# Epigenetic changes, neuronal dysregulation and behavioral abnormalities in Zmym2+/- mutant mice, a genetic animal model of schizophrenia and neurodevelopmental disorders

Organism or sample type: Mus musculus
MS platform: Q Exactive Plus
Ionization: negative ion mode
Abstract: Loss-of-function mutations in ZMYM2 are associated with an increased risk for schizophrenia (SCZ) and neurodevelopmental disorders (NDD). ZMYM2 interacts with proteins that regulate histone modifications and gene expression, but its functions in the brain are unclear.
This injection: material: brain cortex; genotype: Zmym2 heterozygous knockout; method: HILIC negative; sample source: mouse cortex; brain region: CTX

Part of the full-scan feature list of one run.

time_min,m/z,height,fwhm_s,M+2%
2.92,118.993,3.6e5,12,-
2.92,134.000,3.6e5,18,-
2.92,162.983,1.1e5,1,-
2.93,158.912,8.5e5,44,-
2.93,215.040,8.5e5,10,-
2.93,188.021,1.7e5,11,-
2.93,76.970,1.1e6,3,-
2.93,94.981,7.0e5,6,-
2.93,325.185,3.7e5,4,-
2.94,75.009,1.4e5,4,-
2.94,311.169,4.6e5,4,-
2.94,317.101,1.8e5,4,-
2.95,97.988,1.1e6,1,-
2.95,295.122,5.2e5,4,-
2.95,315.104,4.3e5,4,-
2.95,261.150,1.6e5,4,-
2.95,182.012,1.3e5,2,-
2.95,283.139,1.2e5,4,-
2.95,407.281,1.7e5,25,-
2.96,173.009,2.0e5,18,-
2.96,131.066,1.9e5,5,-
2.96,123.056,1.4e5,11,-
2.96,421.237,1.1e5,3,-
2.96,97.988,1.1e6,1,-
2.96,160.912,7.5e5,165,-
2.96,155.947,7.4e5,5,-
2.96,95.997,3.7e5,1,-
2.96,73.029,2.7e5,1,-
2.96,249.977,2.7e5,22,-
2.96,136.937,1.5e5,5,-
2.96,167.021,1.1e5,13,-
2.96,453.106,1.1e5,5,-
2.97,177.047,1.2e5,12,-
2.97,174.962,1.3e5,10,-
2.98,97.988,1.1e6,1,-
2.98,297.153,2.1e5,4,-
2.98,169.963,2.0e5,10,-
2.99,155.947,7.8e5,2,-
2.99,136.937,1.4e5,2,-
2.99,73.029,3.0e5,2,-
2.99,188.971,2.4e5,11,-
3.00,170.960,1.6e5,11,-
3.00,97.988,1.2e6,1,-
3.00,174.955,5.6e5,11,-
3.00,187.973,3.3e5,12,-
3.00,152.044,2.4e5,10,-
3.01,367.359,3.4e5,4,-
3.01,173.958,8.3e5,11,-
3.01,73.029,2.7e5,2,-
3.01,126.003,1.6e5,13,-
3.01,75.009,1.3e5,7,-
3.02,112.052,9.8e5,10,-
3.02,156.944,5.7e5,10,-
3.02,155.947,8.1e5,6,-
3.02,246.940,2.1e5,10,-
3.03,365.343,5.3e5,4,-
3.03,200.990,4.5e5,13,-
3.03,285.047,4.4e5,11,-
3.03,128.035,3.1e5,2,-
3.03,127.015,1.8e5,4,-
3.03,233.924,1.4e5,5,-
3.03,221.119,1.3e5,3,-
3.03,223.134,1.2e5,3,-
3.03,95.997,5.4e5,9,-
3.03,183.018,2.7e5,19,-
3.04,146.082,5.8e5,5,-
3.04,339.328,4.0e5,3,-
3.05,253.021,3.4e5,11,-
3.05,136.937,1.6e5,4,-
3.05,128.035,6.4e5,1,-
3.05,112.986,4.2e5,3,-
3.05,130.087,4.1e5,4,-
3.05,321.244,1.3e5,3,-
3.05,140.012,1.2e5,8,-
3.06,435.136,3.3e5,7,-
3.06,351.327,1.3e5,3,-
3.07,357.280,5.2e5,4,-
3.07,482.120,4.0e5,8,-
3.07,364.088,2.6e5,4,-
3.07,355.265,8.0e5,4,-
3.07,484.120,3.1e5,8,-
3.07,511.304,1.5e5,2,-
3.07,299.260,2.4e5,4,-
3.07,132.067,1.4e5,1,-
3.07,345.081,1.3e5,3,-
3.08,359.296,8.4e5,3,-
3.08,73.029,3.4e5,9,-
3.08,335.296,2.8e5,3,-
3.08,128.035,1.4e6,2,-
3.08,150.042,7.8e5,5,-
3.08,409.237,7.7e5,3,-
3.08,333.280,6.7e5,4,-
3.08,338.315,3.4e5,4,-
3.08,195.139,3.0e5,3,-
3.08,239.129,2.6e5,3,-
3.08,215.115,2.1e5,4,-
3.08,480.285,1.1e5,2,-
3.09,555.275,4.9e5,3,-
3.09,311.296,6.2e5,3,-
3.09,146.082,6.0e5,6,-
